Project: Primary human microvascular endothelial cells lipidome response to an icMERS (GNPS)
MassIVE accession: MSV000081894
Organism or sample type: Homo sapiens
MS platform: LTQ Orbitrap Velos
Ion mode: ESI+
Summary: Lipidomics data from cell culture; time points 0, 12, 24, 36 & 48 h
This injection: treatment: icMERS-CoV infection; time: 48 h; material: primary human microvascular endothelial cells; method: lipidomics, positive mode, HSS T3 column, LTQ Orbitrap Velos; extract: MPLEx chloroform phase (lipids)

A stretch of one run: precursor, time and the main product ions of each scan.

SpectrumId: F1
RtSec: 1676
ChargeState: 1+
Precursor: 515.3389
data:
  123.1157: 30
  149.0595: 27
  347.1399: 40
  347.2903: 28
  385.1940: 39
  403.2020: 238
  403.3013: 39
  441.2536: 414
  459.2648: 999
  497.3175: 70

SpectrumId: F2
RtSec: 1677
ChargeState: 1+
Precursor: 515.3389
data:
  402.4069: 27
  403.2866: 90
  441.2690: 200
  459.2767: 999
  469.3318: 28
  471.3974: 28
  479.3327: 22
  496.4956: 65
  497.4285: 327
  498.2636: 58

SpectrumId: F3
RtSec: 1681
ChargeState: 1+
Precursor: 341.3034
data:
  95.1207: 324
  97.1361: 380
  109.1090: 295
  111.0949: 200
  123.1114: 226
  137.1044: 158
  249.2899: 151
  267.2547: 504
  285.2910: 999
  323.3472: 157

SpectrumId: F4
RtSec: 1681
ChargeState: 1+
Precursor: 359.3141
data:
  95.0853: 63
  97.1011: 53
  109.1008: 90
  135.0791: 70
  191.1060: 999
  215.2518: 41
  296.3316: 82
  303.0769: 134
  309.8607: 41
  341.3041: 147

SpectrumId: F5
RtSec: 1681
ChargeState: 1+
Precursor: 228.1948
data:
  95.0850: 547
  97.1007: 178
  109.1008: 519
  133.1008: 173
  151.1477: 150
  175.1476: 999
  193.1582: 616
  210.1847: 614
  211.1690: 260
  228.1949: 515

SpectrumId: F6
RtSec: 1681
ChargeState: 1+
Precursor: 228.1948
data:
  109.1245: 38
  111.1354: 12
  115.1463: 15
  119.1272: 12
  129.1225: 17
  135.1761: 12
  155.1574: 11
  175.1719: 430
  193.1922: 912
  211.2215: 999

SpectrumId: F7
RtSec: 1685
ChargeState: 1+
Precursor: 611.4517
data:
  307.1871: 358
  311.2935: 659
  312.2970: 999
  355.0695: 153
  356.0686: 206
  376.3093: 219
  510.3662: 228
  527.3616: 199
  593.4125: 165
  594.4218: 205

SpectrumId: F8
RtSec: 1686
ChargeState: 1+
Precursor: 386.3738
data:
  217.1213: 56
  218.1247: 85
  300.3254: 238
  325.3286: 217
  350.3765: 76
  368.3876: 999

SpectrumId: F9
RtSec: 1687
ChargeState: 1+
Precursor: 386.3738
data:
  217.1581: 33
  218.1674: 49
  325.3720: 74
  330.3269: 53
  331.2704: 24
  341.2964: 105
  350.3623: 56
  351.3297: 21
  368.4025: 999
  369.3207: 243

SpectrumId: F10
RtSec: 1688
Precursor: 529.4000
data:
  323.1795: 65
  417.3390: 93
  455.3505: 130
  471.4440: 140
  473.4460: 414
  493.4362: 95
  494.4627: 131
  511.3806: 999
  512.3259: 174
  520.5544: 617

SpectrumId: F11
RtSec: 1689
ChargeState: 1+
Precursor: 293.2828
data:
  95.0850: 85
  97.1007: 85
  109.1008: 142
  123.1166: 146
  125.0958: 84
  149.1322: 80
  167.1427: 114
  191.1791: 89
  275.2726: 108
  293.2831: 999

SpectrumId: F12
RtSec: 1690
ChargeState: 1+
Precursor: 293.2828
data:
  97.1095: 77
  109.1170: 94
  123.1341: 144
  137.1464: 85
  149.1319: 76
  167.1352: 344
  177.1825: 76
  191.2133: 277
  235.2076: 77
  275.2957: 999

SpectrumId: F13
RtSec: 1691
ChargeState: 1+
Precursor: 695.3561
data:
  102.1272: 999
  123.0411: 29
  162.0939: 25
  181.0816: 21
  239.1221: 19
  255.1168: 19
  311.2930: 167
  312.2971: 181
  499.2599: 29
  639.3880: 19

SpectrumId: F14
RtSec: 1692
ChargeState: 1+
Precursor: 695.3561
data:
  311.3296: 246
  312.2882: 158
  594.5531: 293
  607.6090: 162
  621.6364: 159
  635.6418: 297
  637.6326: 133
  639.4751: 317
  677.5829: 581
  678.5507: 999

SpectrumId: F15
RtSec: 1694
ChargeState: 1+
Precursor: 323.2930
data:
  95.0850: 512
  109.1008: 708
  113.0593: 999
  123.0801: 336
  123.1165: 679
  137.0957: 378
  137.1321: 679
  151.1477: 560
  305.2832: 449
  323.2928: 835

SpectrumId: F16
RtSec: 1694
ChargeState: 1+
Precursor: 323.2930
data:
  137.1392: 135
  183.1779: 148
  197.1773: 177
  211.1877: 173
  225.2026: 174
  239.2204: 254
  249.2683: 141
  253.2402: 151
  277.3371: 410
  305.3275: 999

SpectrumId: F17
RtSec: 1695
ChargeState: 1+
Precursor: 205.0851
data:
  111.0655: 21
  121.0419: 76
  135.1253: 209
  145.1865: 36
  147.1195: 29
  149.0040: 999
  163.9738: 17
  177.1640: 19
  187.1884: 77
  188.0299: 19

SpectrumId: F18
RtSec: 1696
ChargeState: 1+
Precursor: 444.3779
data:
  109.1005: 232
  206.1247: 129
  296.3316: 198
  300.3252: 631
  311.2933: 999
  315.1950: 136
  325.3105: 202
  388.2095: 462
  426.4299: 308
  427.3390: 338

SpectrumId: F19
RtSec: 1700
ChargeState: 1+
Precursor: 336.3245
data:
  111.1242: 230
  152.1642: 208
  166.1885: 200
  180.1018: 255
  192.2263: 239
  194.2498: 190
  206.2484: 267
  208.2288: 196
  220.1945: 232
  318.3126: 999

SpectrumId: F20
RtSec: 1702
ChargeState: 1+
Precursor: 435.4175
data:
  109.0982: 114
  137.1013: 51
  151.1800: 203
  165.1513: 70
  193.1429: 73
  275.3415: 49
  379.2439: 86
  399.3657: 103
  417.3974: 999
  435.4174: 70

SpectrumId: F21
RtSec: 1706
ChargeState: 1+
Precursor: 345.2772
data:
  149.1491: 34
  173.1217: 55
  191.2115: 23
  201.1537: 999
  205.2466: 24
  219.1659: 119
  233.1913: 26
  261.2302: 27
  289.1688: 86
  327.2928: 103

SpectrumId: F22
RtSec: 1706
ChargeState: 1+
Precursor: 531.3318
data:
  140.1067: 219
  250.1771: 48
  265.1766: 130
  309.1601: 35
  377.3013: 123
  404.2758: 91
  419.1940: 38
  419.2991: 999
  446.3601: 67
  475.2591: 230

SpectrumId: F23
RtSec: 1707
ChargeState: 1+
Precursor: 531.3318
data:
  250.3149: 26
  377.3746: 45
  404.2849: 29
  419.3060: 999
  446.4911: 97
  457.3541: 24
  473.4939: 60
  475.2570: 382
  513.4735: 241
  514.4965: 29

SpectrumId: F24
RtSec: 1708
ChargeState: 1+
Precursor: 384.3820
data:
  284.2676: 69
  328.3295: 47
  329.2905: 18
  338.3801: 22
  340.4218: 28
  349.3742: 20
  355.4279: 60
  356.3416: 83
  366.3679: 999
  367.3466: 161

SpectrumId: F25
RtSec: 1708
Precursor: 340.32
data:
  95.0849: 40
  97.1004: 27
  109.1011: 67
  123.1163: 47
  137.1329: 26
  211.0549: 23
  295.2996: 61
  298.3093: 999
  312.3257: 64
  322.3088: 179

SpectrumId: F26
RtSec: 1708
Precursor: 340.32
data:
  125.1390: 46
  249.2596: 39
  282.3440: 54
  284.3199: 54
  285.3469: 144
  295.2914: 254
  298.3279: 999
  305.3131: 71
  322.3020: 744
  323.3964: 191

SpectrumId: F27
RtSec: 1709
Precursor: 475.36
data:
  325.3324: 46
  326.3659: 21
  332.1926: 22
  362.2608: 32
  363.2859: 28
  417.4185: 34
  418.2419: 91
  419.2079: 355
  457.5101: 153
  458.3099: 999

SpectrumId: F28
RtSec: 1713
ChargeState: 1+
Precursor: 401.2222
data:
  149.0650: 45
  195.2073: 32
  233.1786: 40
  345.1649: 999
  346.2544: 75
  355.3614: 37
  365.4197: 39
  382.4602: 58
  383.3289: 322
  384.3393: 43

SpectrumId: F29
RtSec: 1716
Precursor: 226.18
data:
  95.0850: 168
  107.0851: 164
  131.0852: 103
  163.1477: 302
  173.1320: 500
  180.1742: 268
  191.1426: 150
  208.1691: 336
  209.1530: 276
  226.1797: 999

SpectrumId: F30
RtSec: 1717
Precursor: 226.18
data:
  107.1008: 17
  163.1357: 45
  173.1550: 330
  180.1864: 23
  190.1876: 13
  191.1375: 297
  208.1730: 999
  209.1635: 484

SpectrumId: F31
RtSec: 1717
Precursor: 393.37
data:
  95.0850: 346
  109.1008: 999
  111.1164: 250
  123.1165: 722
  137.1321: 373
  151.1477: 577
  165.1633: 243
  335.3298: 276
  375.3588: 342
  376.2583: 465

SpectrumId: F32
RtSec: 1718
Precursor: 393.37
data:
  109.0643: 143
  123.1639: 73
  151.1743: 168
  233.1767: 73
  281.2783: 72
  335.4125: 115
  337.1588: 131
  357.3504: 105
  375.3452: 999
  376.2637: 769

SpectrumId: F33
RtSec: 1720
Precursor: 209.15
data:
  81.1012: 71
  111.0986: 46
  125.0946: 46
  139.0924: 39
  149.0710: 378
  163.2050: 154
  167.1296: 152
  173.1373: 481
  191.1685: 999
  192.2101: 65

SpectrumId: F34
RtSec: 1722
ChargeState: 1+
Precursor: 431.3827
data:
  163.0945: 137
  173.1083: 235
  193.0815: 133
  209.2205: 132
  227.1745: 145
  228.1662: 676
  244.0789: 999
  375.2316: 350
  413.3561: 798
  414.3360: 105

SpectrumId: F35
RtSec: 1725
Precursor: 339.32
data:
  109.1369: 109
  111.1458: 74
  123.1657: 101
  135.1160: 57
  151.1190: 81
  177.1580: 90
  211.2091: 55
  283.2238: 142
  303.3159: 407
  321.2967: 999

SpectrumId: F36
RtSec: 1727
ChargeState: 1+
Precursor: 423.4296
data:
  123.1039: 34
  140.1311: 713
  349.3628: 106
  363.4262: 49
  365.2935: 32
  367.2528: 104
  377.3463: 144
  387.3544: 94
  405.3819: 999
  406.3490: 43

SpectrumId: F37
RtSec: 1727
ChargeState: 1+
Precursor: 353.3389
data:
  95.0849: 485
  97.1006: 497
  109.1007: 999
  111.1163: 510
  123.1165: 821
  137.1320: 436
  149.1321: 401
  151.1477: 559
  191.1788: 341
  353.3366: 674

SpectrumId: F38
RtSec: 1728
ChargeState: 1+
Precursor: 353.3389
data:
  111.1241: 87
  123.1489: 132
  137.1056: 92
  151.1262: 101
  191.1384: 132
  193.1411: 96
  297.2442: 96
  317.2852: 270
  335.3127: 999
  336.3435: 96

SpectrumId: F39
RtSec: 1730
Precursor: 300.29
data:
  238.2572: 100
  240.2567: 19
  254.2159: 23
  265.3331: 18
  283.3538: 999

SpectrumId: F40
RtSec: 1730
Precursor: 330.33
data:
  156.1736: 302
  157.1775: 271
  212.2364: 192
  213.2402: 386
  248.1605: 145
  276.2168: 118
  300.3153: 164
  312.3183: 210
  313.2998: 999
  315.1629: 124

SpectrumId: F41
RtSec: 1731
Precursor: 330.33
data:
  203.1195: 10
  269.3111: 12
  270.1757: 12
  274.3423: 22
  312.3595: 379
  313.3309: 999
  314.1460: 13

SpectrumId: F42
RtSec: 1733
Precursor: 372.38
data:
  246.2072: 94
  296.3683: 816
  297.3447: 180
  300.3749: 290
  316.2649: 330
  336.3286: 199
  337.3525: 96
  354.3445: 999
  355.2764: 592
  356.1620: 143

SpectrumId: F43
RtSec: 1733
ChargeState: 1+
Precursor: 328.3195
data:
  95.0849: 106
  97.1006: 69
  109.1008: 82
  111.1165: 27
  123.1165: 44
  137.1325: 22
  267.2674: 60
  310.3096: 318
  311.2934: 914
  328.3203: 999

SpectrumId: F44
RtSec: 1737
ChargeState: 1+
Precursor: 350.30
data:
  110.0580: 89
  164.1886: 95
  166.0098: 133
  238.1898: 85
  292.3435: 81
  294.1446: 160
  305.2428: 84
  308.2650: 77
  332.3869: 999
  333.3150: 247

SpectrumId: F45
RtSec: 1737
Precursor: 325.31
data:
  95.0851: 182
  97.1007: 242
  109.1008: 341
  111.1164: 225
  123.1165: 216
  137.1320: 121
  149.1321: 142
  151.1476: 118
  307.2986: 228
  325.3053: 999

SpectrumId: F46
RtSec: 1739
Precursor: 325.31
data:
  123.0814: 71
  185.2263: 56
  191.2144: 45
  199.1539: 83
  213.1444: 100
  227.2058: 84
  241.1914: 102
  269.2484: 109
  289.2814: 217
  307.2693: 999

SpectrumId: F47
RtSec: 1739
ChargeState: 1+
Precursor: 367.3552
data:
  95.0850: 536
  97.1006: 503
  109.1007: 992
  111.1164: 542
  123.1164: 999
  137.1322: 513
  149.1323: 246
  151.1477: 550
  163.1480: 274
  165.1631: 241

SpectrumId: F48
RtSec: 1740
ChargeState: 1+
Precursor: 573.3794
data:
  286.3384: 202
  287.3095: 177
  461.3846: 396
  515.4507: 205
  517.2632: 207
  554.4850: 148
  555.4720: 999
  556.3928: 212
  564.3144: 719
  565.0208: 212

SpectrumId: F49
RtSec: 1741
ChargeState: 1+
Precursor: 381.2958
data:
  95.1139: 70
  137.1143: 143
  151.1474: 157
  165.1470: 78
  191.1772: 68
  279.2978: 63
  325.3079: 182
  335.3643: 168
  345.3175: 188
  363.3720: 999

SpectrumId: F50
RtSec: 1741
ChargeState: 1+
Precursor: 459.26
data:
  149.0598: 21
  197.0358: 78
  291.0773: 384
  346.1635: 58
  347.1396: 999
  385.1896: 19
  402.2260: 140
  403.1988: 828
  403.2385: 263
  459.2622: 66

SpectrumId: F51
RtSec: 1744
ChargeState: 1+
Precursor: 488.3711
data:
  135.0801: 145
  149.0957: 159
  177.0906: 102
  191.1425: 165
  205.1582: 492
  209.1531: 175
  215.1422: 112
  233.1530: 999
  251.1636: 827
  345.2048: 136

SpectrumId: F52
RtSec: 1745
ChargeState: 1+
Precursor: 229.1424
data:
  135.1306: 134
  145.0846: 123
  173.1949: 130
  176.2273: 310
  193.1438: 150
  194.1070: 494
  196.1461: 112
  201.2210: 175
  211.1864: 568
  212.2321: 999

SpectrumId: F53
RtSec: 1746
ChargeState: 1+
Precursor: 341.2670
data:
  81.0077: 41
  96.1158: 43
  123.1594: 58
  124.0728: 62
  268.2515: 226
  285.3456: 70
  286.2889: 303
  314.3838: 110
  324.3281: 999
  325.3558: 129

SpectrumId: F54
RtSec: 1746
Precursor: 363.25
data:
  123.1427: 57
  139.0961: 53
  247.1065: 76
  251.1503: 999
  265.2293: 49
  279.2782: 48
  305.3092: 87
  307.1526: 284
  327.3427: 44
  345.2719: 441

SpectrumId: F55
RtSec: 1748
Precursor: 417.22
data:
  123.1113: 21
  149.1226: 20
  305.1367: 45
  319.1101: 60
  361.1804: 999
  362.1058: 20
  363.2317: 130
  375.1646: 98
  399.3195: 194
  400.3940: 32

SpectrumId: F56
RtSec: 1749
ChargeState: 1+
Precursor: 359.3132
data:
  149.1637: 50
  163.1849: 33
  191.1120: 387
  205.2627: 47
  233.2352: 25
  275.2425: 31
  289.3585: 32
  303.1902: 138
  341.3083: 999
  342.2337: 100

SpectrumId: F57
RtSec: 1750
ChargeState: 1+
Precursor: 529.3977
data:
  105.0503: 19
  149.0598: 22
  211.0519: 77
  267.1130: 162
  361.1541: 74
  417.2175: 999
  473.2797: 949
  489.7120: 19
  511.6969: 22
  517.8723: 19

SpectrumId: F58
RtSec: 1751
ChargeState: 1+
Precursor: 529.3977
data:
  267.0666: 19
  417.2576: 85
  469.3987: 13
  471.3950: 14
  473.2774: 999
  474.2163: 13
  483.3023: 11
  494.4457: 30
  511.3983: 147
  512.3245: 40

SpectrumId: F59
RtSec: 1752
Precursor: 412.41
data:
  301.2742: 26
  352.4030: 41
  355.4173: 39
  356.3762: 154
  357.3006: 53
  367.3677: 31
  376.3360: 29
  377.4142: 40
  394.4026: 293
  395.3336: 999

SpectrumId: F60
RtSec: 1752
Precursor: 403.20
data:
  137.0185: 15
  149.0596: 30
  193.0856: 22
  197.0360: 37
  291.0776: 160
  329.2419: 71
  346.1642: 38
  347.1399: 680
  385.3086: 18
  403.2019: 999
